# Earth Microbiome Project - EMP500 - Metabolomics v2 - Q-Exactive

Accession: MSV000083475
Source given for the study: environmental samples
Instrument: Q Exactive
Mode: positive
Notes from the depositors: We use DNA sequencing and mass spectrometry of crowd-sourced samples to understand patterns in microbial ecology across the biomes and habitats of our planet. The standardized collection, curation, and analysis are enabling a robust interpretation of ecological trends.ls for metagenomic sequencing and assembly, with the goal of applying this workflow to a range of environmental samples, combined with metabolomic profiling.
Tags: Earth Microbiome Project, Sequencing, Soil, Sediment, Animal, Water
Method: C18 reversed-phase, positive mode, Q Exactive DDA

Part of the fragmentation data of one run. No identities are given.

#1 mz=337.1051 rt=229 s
73.9924  22
251.2395  25
279.1951  34
281.0417  29
337.1048  999

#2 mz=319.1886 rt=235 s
72.8917  51
172.9198  51
211.1170  55
301.1775  109
319.1872  999

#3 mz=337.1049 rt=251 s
50.8974  19
80.0754  22
296.3195  30
337.1046  999

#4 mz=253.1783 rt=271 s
62.9647  49
85.0282  80
88.0173  51
95.0857  59
109.0644  60
179.1066  140
235.1691  126
236.0648  112
253.1777  999

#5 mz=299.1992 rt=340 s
55.0547  74
57.0704  73
63.9525  52
81.0700  122
83.0858  105
95.0436  67
95.0855  158
97.1013  61
107.0851  66
109.1010  116
121.1008  98
131.0140  94
143.0856  68
145.1008  147
299.1987  999

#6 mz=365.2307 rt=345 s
95.0856  116
169.1012  79
204.8032  67
308.6945  69
365.2292  999

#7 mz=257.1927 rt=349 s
69.0703  134
81.0700  88
83.0855  94
91.8816  42
95.0854  85
97.1011  74
109.1013  106
123.1166  125
137.1325  62
204.1371  46
257.1936  999

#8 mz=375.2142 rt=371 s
109.1012  70
188.9462  79
248.0907  67
268.3140  72
375.2119  999

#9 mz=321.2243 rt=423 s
81.0703  83
93.0698  111
95.0854  99
105.0698  92
107.0857  100
115.8881  44
119.0855  79
121.1012  109
123.1171  71
135.1172  97
147.1175  66
149.0505  44
175.1478  69
321.2235  999

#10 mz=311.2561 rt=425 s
55.0549  50
57.0703  64
69.0703  74
81.0702  123
83.0858  66
95.0855  148
109.1011  87
121.1012  66
123.1169  112
134.9690  66
204.1159  58
260.2964  65
261.2560  67
302.9870  58
311.2538  999

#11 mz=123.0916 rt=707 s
67.0544  6
72.9374  9
82.0653  24
90.9477  9
123.0916  999

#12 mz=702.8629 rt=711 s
90.9767  445
158.9642  573
226.9516  999
294.9387  48
362.9266  131
